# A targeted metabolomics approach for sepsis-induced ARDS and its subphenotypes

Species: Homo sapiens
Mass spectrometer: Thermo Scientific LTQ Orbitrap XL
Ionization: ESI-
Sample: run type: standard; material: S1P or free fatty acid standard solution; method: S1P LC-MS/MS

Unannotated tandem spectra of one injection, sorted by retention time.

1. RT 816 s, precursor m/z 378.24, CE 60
77.22 = 8 | 77.23 = 8 | 78.96 = 35 | 93.43 = 9 | 104.95 = 12 | 105.70 = 12 | 115.33 = 9 | 115.35 = 14
115.37 = 10 | 145.99 = 13 | 168.99 = 8 | 174.96 = 88 | 311.17 = 11 | 378.24 = 100

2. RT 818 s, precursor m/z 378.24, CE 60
77.22 = 8 | 77.23 = 9 | 78.96 = 43 | 93.44 = 9 | 105.71 = 12 | 115.34 = 9 | 115.36 = 13 | 115.37 = 11
145.99 = 14 | 146.02 = 9 | 174.96 = 99 | 244.96 = 18 | 311.17 = 10 | 378.24 = 100

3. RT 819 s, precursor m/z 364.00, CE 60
77.22 = 18 | 92.93 = 41 | 93.44 = 20 | 102.96 = 28 | 105.71 = 30 | 115.33 = 21 | 115.35 = 31 | 115.37 = 21
146.00 = 32 | 158.98 = 58 | 164.93 = 25 | 307.12 = 100 | 349.17 = 62 | 364.22 = 51

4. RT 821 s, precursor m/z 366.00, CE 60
77.23 = 23 | 78.96 = 29 | 92.93 = 37 | 93.43 = 24 | 102.96 = 30 | 105.70 = 29 | 115.33 = 24 | 115.35 = 32
115.37 = 28 | 145.99 = 29 | 307.12 = 100 | 349.17 = 52 | 364.22 = 38 | 366.24 = 41

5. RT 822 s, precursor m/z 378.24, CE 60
78.96 = 37 | 93.43 = 9 | 101.40 = 9 | 104.95 = 11 | 105.70 = 11 | 105.70 = 9 | 115.33 = 9 | 115.35 = 11
115.35 = 11 | 145.98 = 10 | 145.99 = 10 | 174.96 = 98 | 311.17 = 12 | 378.24 = 100

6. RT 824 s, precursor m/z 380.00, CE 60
66.05 = 7 | 77.22 = 8 | 77.23 = 7 | 78.96 = 39 | 93.44 = 9 | 105.71 = 13 | 115.35 = 13 | 115.37 = 9
146.00 = 12 | 174.96 = 100 | 244.96 = 17 | 311.17 = 11 | 373.75 = 8 | 378.24 = 93

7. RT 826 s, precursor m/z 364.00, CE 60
77.23 = 18 | 92.93 = 31 | 93.44 = 19 | 102.96 = 27 | 105.69 = 18 | 105.71 = 28 | 115.34 = 19 | 115.35 = 26
115.37 = 23 | 146.00 = 29 | 158.98 = 57 | 307.12 = 100 | 349.17 = 47 | 364.22 = 44

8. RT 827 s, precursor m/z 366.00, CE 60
78.96 = 26 | 92.93 = 32 | 93.43 = 17 | 94.93 = 18 | 102.96 = 31 | 105.70 = 24 | 115.35 = 25 | 115.35 = 19
115.37 = 16 | 145.98 = 26 | 307.12 = 100 | 349.17 = 55 | 364.22 = 45 | 366.24 = 41

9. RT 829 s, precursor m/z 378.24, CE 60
77.22 = 8 | 78.96 = 37 | 93.43 = 9 | 93.44 = 8 | 104.95 = 11 | 105.70 = 12 | 115.32 = 8 | 115.34 = 12
115.36 = 10 | 145.97 = 14 | 168.99 = 8 | 174.96 = 91 | 311.17 = 11 | 378.24 = 100

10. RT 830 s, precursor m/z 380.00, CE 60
77.22 = 10 | 77.23 = 10 | 78.96 = 44 | 93.43 = 13 | 101.43 = 10 | 105.70 = 14 | 115.33 = 10 | 115.35 = 16
115.37 = 11 | 145.99 = 15 | 174.96 = 100 | 244.96 = 16 | 311.17 = 12 | 378.24 = 86

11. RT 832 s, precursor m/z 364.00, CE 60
92.93 = 40 | 93.43 = 23 | 93.44 = 23 | 102.96 = 32 | 105.70 = 29 | 115.33 = 22 | 115.35 = 30 | 115.37 = 24
145.99 = 33 | 146.02 = 21 | 158.98 = 60 | 307.12 = 100 | 349.17 = 69 | 364.22 = 48

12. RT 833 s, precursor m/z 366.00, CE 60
77.21 = 15 | 78.96 = 28 | 92.93 = 34 | 93.43 = 15 | 94.93 = 29 | 102.96 = 35 | 105.70 = 24 | 115.34 = 27
115.35 = 16 | 145.98 = 27 | 307.12 = 100 | 349.17 = 62 | 364.23 = 48 | 366.24 = 45

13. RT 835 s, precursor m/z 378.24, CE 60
77.21 = 11 | 78.96 = 37 | 93.43 = 11 | 101.40 = 9 | 104.95 = 13 | 105.70 = 14 | 115.35 = 15 | 145.98 = 14
174.96 = 99 | 311.17 = 13 | 373.71 = 8 | 378.24 = 100

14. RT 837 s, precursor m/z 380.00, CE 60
77.21 = 6 | 77.22 = 7 | 78.96 = 39 | 105.70 = 11 | 115.32 = 7 | 115.35 = 10 | 115.37 = 8 | 145.98 = 11
174.96 = 100 | 244.96 = 16 | 311.17 = 11 | 373.72 = 7 | 378.24 = 92 | 380.26 = 8

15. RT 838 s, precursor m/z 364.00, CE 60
92.93 = 38 | 93.42 = 20 | 93.44 = 23 | 102.96 = 23 | 105.71 = 28 | 115.35 = 20 | 115.36 = 29 | 115.38 = 23
146.00 = 32 | 158.98 = 46 | 164.93 = 24 | 307.12 = 100 | 349.17 = 57 | 364.23 = 58

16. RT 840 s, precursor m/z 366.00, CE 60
77.22 = 18 | 78.96 = 21 | 92.93 = 33 | 93.44 = 19 | 94.93 = 23 | 102.96 = 43 | 105.71 = 18 | 115.35 = 22
145.99 = 17 | 146.00 = 19 | 307.12 = 100 | 349.17 = 52 | 364.22 = 41 | 366.24 = 46

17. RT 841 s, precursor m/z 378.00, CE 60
77.22 = 8 | 77.23 = 8 | 78.96 = 38 | 93.44 = 8 | 104.95 = 13 | 105.71 = 9 | 115.35 = 7 | 115.35 = 10
115.37 = 9 | 146.00 = 11 | 168.99 = 9 | 174.96 = 100 | 311.17 = 12 | 378.24 = 99

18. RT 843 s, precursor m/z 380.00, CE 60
77.22 = 9 | 78.96 = 39 | 93.43 = 10 | 93.45 = 9 | 105.70 = 14 | 115.33 = 9 | 115.35 = 15 | 115.37 = 11
145.99 = 15 | 146.02 = 9 | 174.96 = 100 | 244.96 = 20 | 311.17 = 12 | 378.24 = 85

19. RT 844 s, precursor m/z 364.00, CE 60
77.23 = 20 | 92.93 = 38 | 100.00 = 18 | 102.96 = 30 | 105.70 = 25 | 115.34 = 18 | 115.35 = 23 | 115.37 = 18
145.98 = 27 | 158.98 = 54 | 244.96 = 18 | 307.12 = 100 | 349.17 = 60 | 364.23 = 39

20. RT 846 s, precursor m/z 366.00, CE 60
77.21 = 18 | 78.96 = 27 | 92.93 = 36 | 93.43 = 20 | 94.93 = 27 | 102.96 = 38 | 105.70 = 25 | 115.32 = 19
115.34 = 27 | 145.98 = 27 | 307.12 = 100 | 349.17 = 60 | 364.22 = 41 | 366.24 = 33

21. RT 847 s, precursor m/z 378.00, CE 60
77.21 = 11 | 77.22 = 11 | 78.96 = 33 | 93.43 = 12 | 101.42 = 10 | 104.95 = 11 | 105.70 = 14 | 115.31 = 11
115.34 = 16 | 115.36 = 11 | 145.97 = 17 | 174.96 = 100 | 311.17 = 12 | 378.24 = 94

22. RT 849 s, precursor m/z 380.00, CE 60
77.21 = 9 | 78.96 = 40 | 93.43 = 10 | 93.44 = 8 | 105.70 = 13 | 115.32 = 9 | 115.34 = 13 | 115.36 = 9
145.98 = 15 | 174.96 = 100 | 244.96 = 16 | 311.17 = 10 | 373.70 = 8 | 378.24 = 97

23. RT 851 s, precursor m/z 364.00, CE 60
77.21 = 25 | 92.93 = 38 | 93.42 = 29 | 101.39 = 26 | 102.96 = 27 | 105.69 = 36 | 115.31 = 27 | 115.34 = 38
115.36 = 29 | 145.97 = 38 | 158.98 = 69 | 307.12 = 100 | 349.17 = 55 | 364.22 = 47

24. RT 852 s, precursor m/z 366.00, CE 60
78.96 = 24 | 92.93 = 32 | 93.42 = 18 | 94.93 = 19 | 102.96 = 35 | 105.70 = 17 | 105.70 = 19 | 115.33 = 18
115.34 = 22 | 145.98 = 21 | 307.12 = 100 | 349.17 = 61 | 364.22 = 46 | 366.24 = 38

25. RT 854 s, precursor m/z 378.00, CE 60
77.21 = 10 | 77.22 = 10 | 78.96 = 39 | 93.43 = 11 | 93.44 = 9 | 104.95 = 13 | 105.70 = 15 | 115.32 = 10
115.34 = 14 | 115.36 = 10 | 145.97 = 15 | 174.96 = 100 | 311.17 = 12 | 378.24 = 97

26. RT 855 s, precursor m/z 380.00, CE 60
78.96 = 36 | 93.42 = 9 | 101.38 = 8 | 105.69 = 11 | 115.31 = 8 | 115.33 = 14 | 115.35 = 10 | 145.97 = 13
146.00 = 8 | 174.96 = 100 | 244.96 = 17 | 311.17 = 15 | 378.24 = 87 | 380.25 = 8

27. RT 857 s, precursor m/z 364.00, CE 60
77.21 = 21 | 77.22 = 19 | 92.93 = 32 | 93.42 = 23 | 102.96 = 26 | 105.69 = 32 | 115.31 = 19 | 115.33 = 32
115.36 = 26 | 145.98 = 32 | 158.98 = 48 | 307.12 = 100 | 349.17 = 52 | 364.23 = 45

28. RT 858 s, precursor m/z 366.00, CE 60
77.21 = 18 | 78.96 = 29 | 92.93 = 34 | 93.43 = 18 | 94.93 = 22 | 102.96 = 36 | 105.70 = 22 | 115.34 = 23
145.98 = 24 | 145.99 = 18 | 307.12 = 100 | 349.17 = 50 | 364.23 = 47 | 366.24 = 38

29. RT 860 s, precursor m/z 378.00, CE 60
66.05 = 6 | 77.22 = 8 | 78.96 = 37 | 93.43 = 7 | 101.39 = 8 | 104.95 = 11 | 105.69 = 10 | 115.33 = 11
145.97 = 10 | 168.99 = 8 | 174.96 = 100 | 311.17 = 10 | 373.68 = 7 | 378.24 = 100

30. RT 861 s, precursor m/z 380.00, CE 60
77.20 = 7 | 77.22 = 7 | 78.96 = 42 | 93.42 = 8 | 105.69 = 12 | 115.32 = 8 | 115.34 = 12 | 115.36 = 8
145.94 = 8 | 145.97 = 12 | 174.96 = 100 | 244.96 = 20 | 311.17 = 10 | 378.24 = 94

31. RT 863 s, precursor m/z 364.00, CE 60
77.21 = 26 | 77.22 = 25 | 92.93 = 41 | 93.42 = 25 | 102.96 = 32 | 105.69 = 30 | 115.34 = 36 | 115.36 = 26
145.97 = 37 | 158.98 = 66 | 164.93 = 27 | 307.12 = 100 | 349.17 = 69 | 364.22 = 52

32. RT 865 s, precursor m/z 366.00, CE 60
77.22 = 25 | 78.96 = 35 | 92.93 = 39 | 93.42 = 24 | 102.96 = 28 | 105.69 = 30 | 115.31 = 25 | 115.33 = 35
115.35 = 28 | 145.97 = 33 | 307.12 = 100 | 349.17 = 68 | 364.22 = 45 | 366.24 = 35

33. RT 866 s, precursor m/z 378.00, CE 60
77.21 = 11 | 78.96 = 43 | 93.42 = 12 | 93.43 = 10 | 104.95 = 10 | 105.69 = 16 | 105.70 = 9 | 115.31 = 10
115.33 = 16 | 115.35 = 12 | 145.96 = 16 | 174.96 = 100 | 311.17 = 12 | 378.24 = 96

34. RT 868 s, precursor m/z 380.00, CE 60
77.21 = 7 | 78.96 = 38 | 93.41 = 7 | 93.42 = 8 | 105.70 = 10 | 105.70 = 9 | 115.33 = 12 | 115.34 = 8
145.97 = 11 | 145.98 = 8 | 174.96 = 100 | 244.96 = 15 | 311.17 = 9 | 378.24 = 89

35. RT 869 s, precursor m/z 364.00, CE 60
66.05 = 18 | 77.22 = 21 | 92.93 = 38 | 93.44 = 18 | 102.96 = 26 | 105.70 = 22 | 115.34 = 24 | 115.36 = 20
145.97 = 28 | 158.98 = 57 | 164.93 = 17 | 307.12 = 100 | 349.17 = 55 | 364.22 = 45

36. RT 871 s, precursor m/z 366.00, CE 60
78.96 = 25 | 92.93 = 46 | 94.93 = 30 | 102.96 = 41 | 105.70 = 21 | 105.70 = 21 | 115.34 = 25 | 145.98 = 25
145.98 = 22 | 238.94 = 23 | 307.12 = 100 | 349.17 = 63 | 364.23 = 56 | 366.24 = 38

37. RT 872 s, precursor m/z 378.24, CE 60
77.21 = 8 | 78.96 = 35 | 93.43 = 10 | 104.95 = 10 | 105.70 = 13 | 115.33 = 8 | 115.34 = 8 | 115.35 = 14
115.37 = 8 | 145.98 = 7 | 145.99 = 14 | 174.96 = 97 | 311.17 = 10 | 378.24 = 100

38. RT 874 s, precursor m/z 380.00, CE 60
66.05 = 7 | 77.21 = 8 | 77.22 = 7 | 78.96 = 39 | 93.42 = 9 | 105.70 = 11 | 115.32 = 8 | 115.34 = 12
115.36 = 7 | 145.98 = 13 | 174.96 = 100 | 244.96 = 16 | 311.17 = 11 | 378.24 = 90

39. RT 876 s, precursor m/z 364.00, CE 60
77.21 = 27 | 92.93 = 50 | 93.42 = 29 | 102.96 = 33 | 105.69 = 41 | 115.31 = 26 | 115.33 = 42 | 115.36 = 31
145.97 = 40 | 158.98 = 72 | 164.93 = 31 | 307.12 = 100 | 349.17 = 75 | 364.22 = 51

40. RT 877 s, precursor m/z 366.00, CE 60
78.96 = 33 | 92.93 = 44 | 94.93 = 32 | 102.96 = 37 | 105.69 = 21 | 115.33 = 22 | 115.34 = 20 | 115.34 = 21
115.34 = 21 | 145.97 = 24 | 307.12 = 100 | 349.17 = 55 | 364.23 = 48 | 366.24 = 47

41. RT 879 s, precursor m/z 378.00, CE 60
66.05 = 8 | 78.96 = 36 | 104.95 = 12 | 105.69 = 9 | 105.70 = 9 | 115.33 = 9 | 115.34 = 12 | 115.34 = 9
145.97 = 9 | 145.97 = 10 | 168.99 = 10 | 174.96 = 100 | 311.17 = 10 | 378.24 = 99

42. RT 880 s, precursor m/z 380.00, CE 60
77.21 = 9 | 77.22 = 8 | 78.96 = 35 | 93.42 = 9 | 101.39 = 8 | 105.69 = 10 | 115.32 = 10 | 115.34 = 12
115.36 = 8 | 145.98 = 12 | 174.96 = 100 | 244.96 = 18 | 311.17 = 10 | 378.24 = 90

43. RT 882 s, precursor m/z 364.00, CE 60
77.21 = 26 | 92.93 = 44 | 93.42 = 28 | 93.44 = 24 | 102.96 = 27 | 105.70 = 37 | 115.34 = 40 | 115.36 = 26
145.98 = 38 | 158.98 = 75 | 164.93 = 28 | 307.12 = 100 | 349.17 = 60 | 364.22 = 61

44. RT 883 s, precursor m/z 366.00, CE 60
78.96 = 19 | 92.93 = 35 | 93.41 = 17 | 93.42 = 18 | 94.93 = 28 | 102.96 = 33 | 105.70 = 24 | 115.32 = 18
115.34 = 23 | 145.98 = 23 | 307.12 = 100 | 349.17 = 53 | 364.23 = 42 | 366.24 = 46

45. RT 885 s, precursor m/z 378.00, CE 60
77.20 = 9 | 77.21 = 9 | 77.22 = 9 | 78.96 = 39 | 93.42 = 9 | 104.95 = 16 | 105.70 = 11 | 115.32 = 10
115.34 = 12 | 115.36 = 9 | 145.97 = 13 | 174.96 = 100 | 311.17 = 10 | 378.24 = 92

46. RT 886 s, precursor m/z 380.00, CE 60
78.96 = 40 | 93.43 = 7 | 105.70 = 10 | 115.32 = 8 | 115.34 = 11 | 115.35 = 8 | 145.95 = 7 | 145.97 = 12
174.96 = 100 | 233.08 = 7 | 244.96 = 19 | 311.17 = 13 | 373.69 = 8 | 378.24 = 85

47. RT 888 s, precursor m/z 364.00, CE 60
92.93 = 44 | 93.43 = 21 | 101.39 = 21 | 102.96 = 35 | 105.70 = 28 | 115.32 = 24 | 115.34 = 34 | 115.36 = 27
145.97 = 31 | 158.98 = 69 | 244.96 = 22 | 307.12 = 100 | 349.17 = 50 | 364.22 = 48

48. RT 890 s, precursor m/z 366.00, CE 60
78.96 = 30 | 92.93 = 44 | 93.43 = 23 | 94.93 = 33 | 102.96 = 40 | 105.70 = 28 | 115.34 = 26 | 115.35 = 26
145.98 = 25 | 145.99 = 25 | 307.12 = 100 | 349.17 = 71 | 364.23 = 51 | 366.24 = 42

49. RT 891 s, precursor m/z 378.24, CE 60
78.96 = 38 | 93.43 = 9 | 104.95 = 10 | 105.70 = 13 | 115.35 = 13 | 115.35 = 7 | 115.37 = 9 | 145.99 = 13
146.02 = 8 | 168.99 = 8 | 174.96 = 93 | 311.17 = 10 | 373.72 = 8 | 378.24 = 100

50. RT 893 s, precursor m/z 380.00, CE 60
77.20 = 9 | 77.22 = 9 | 78.96 = 40 | 93.43 = 12 | 101.39 = 9 | 105.70 = 13 | 115.33 = 10 | 115.35 = 14
115.37 = 10 | 145.98 = 13 | 174.96 = 100 | 244.96 = 20 | 311.17 = 12 | 378.24 = 91

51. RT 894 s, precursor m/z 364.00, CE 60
77.21 = 23 | 77.23 = 23 | 92.93 = 44 | 93.43 = 26 | 93.44 = 20 | 102.96 = 31 | 105.70 = 30 | 115.34 = 36
115.36 = 26 | 145.98 = 35 | 158.98 = 62 | 307.12 = 100 | 349.17 = 63 | 364.22 = 46

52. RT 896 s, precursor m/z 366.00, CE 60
78.96 = 30 | 92.93 = 34 | 93.43 = 26 | 94.93 = 25 | 102.96 = 34 | 105.71 = 34 | 115.33 = 24 | 115.35 = 35
115.37 = 26 | 145.99 = 33 | 307.12 = 100 | 349.17 = 64 | 364.22 = 42 | 366.24 = 51

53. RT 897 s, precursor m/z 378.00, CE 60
78.96 = 40 | 93.43 = 9 | 104.95 = 12 | 105.70 = 10 | 105.71 = 9 | 115.33 = 9 | 115.35 = 10 | 115.36 = 10
115.37 = 9 | 145.99 = 11 | 145.99 = 11 | 174.96 = 100 | 311.17 = 12 | 378.24 = 100

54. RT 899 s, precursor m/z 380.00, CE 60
78.96 = 35 | 93.44 = 7 | 93.45 = 8 | 101.40 = 8 | 101.43 = 8 | 105.70 = 11 | 115.33 = 9 | 115.35 = 12
115.37 = 9 | 145.99 = 12 | 174.96 = 100 | 244.96 = 16 | 311.17 = 12 | 378.24 = 93

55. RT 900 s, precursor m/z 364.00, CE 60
77.21 = 25 | 92.93 = 44 | 93.44 = 26 | 101.40 = 27 | 102.96 = 33 | 105.71 = 38 | 115.32 = 29 | 115.35 = 38
115.37 = 29 | 145.99 = 39 | 158.98 = 67 | 307.12 = 100 | 349.17 = 58 | 364.22 = 55

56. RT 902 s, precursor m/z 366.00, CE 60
78.96 = 23 | 92.93 = 37 | 93.44 = 23 | 94.93 = 29 | 102.96 = 33 | 105.71 = 26 | 115.35 = 28 | 115.35 = 29
145.99 = 25 | 145.99 = 24 | 307.12 = 100 | 349.17 = 57 | 364.22 = 43 | 366.24 = 44

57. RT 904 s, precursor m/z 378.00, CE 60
77.20 = 10 | 77.22 = 11 | 77.23 = 10 | 78.96 = 34 | 93.43 = 10 | 104.95 = 10 | 105.70 = 14 | 115.33 = 10
115.35 = 13 | 115.37 = 10 | 145.98 = 13 | 174.96 = 100 | 311.17 = 11 | 378.24 = 84

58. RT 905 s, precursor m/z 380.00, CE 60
77.22 = 12 | 77.23 = 9 | 78.96 = 42 | 93.43 = 11 | 93.44 = 10 | 101.40 = 9 | 105.70 = 14 | 115.35 = 17
115.37 = 11 | 145.98 = 15 | 174.96 = 100 | 244.96 = 19 | 311.17 = 11 | 378.24 = 89

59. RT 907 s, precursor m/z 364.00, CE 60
77.21 = 25 | 92.93 = 39 | 93.43 = 29 | 102.96 = 28 | 105.70 = 35 | 115.33 = 27 | 115.35 = 39 | 115.37 = 28
145.98 = 37 | 146.01 = 25 | 158.98 = 64 | 307.12 = 100 | 349.17 = 61 | 364.22 = 50

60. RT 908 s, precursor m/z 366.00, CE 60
77.22 = 25 | 78.96 = 32 | 92.93 = 50 | 93.43 = 27 | 102.96 = 40 | 105.70 = 36 | 115.32 = 28 | 115.34 = 42
115.36 = 30 | 145.98 = 38 | 307.12 = 100 | 349.17 = 74 | 364.22 = 62 | 366.24 = 52
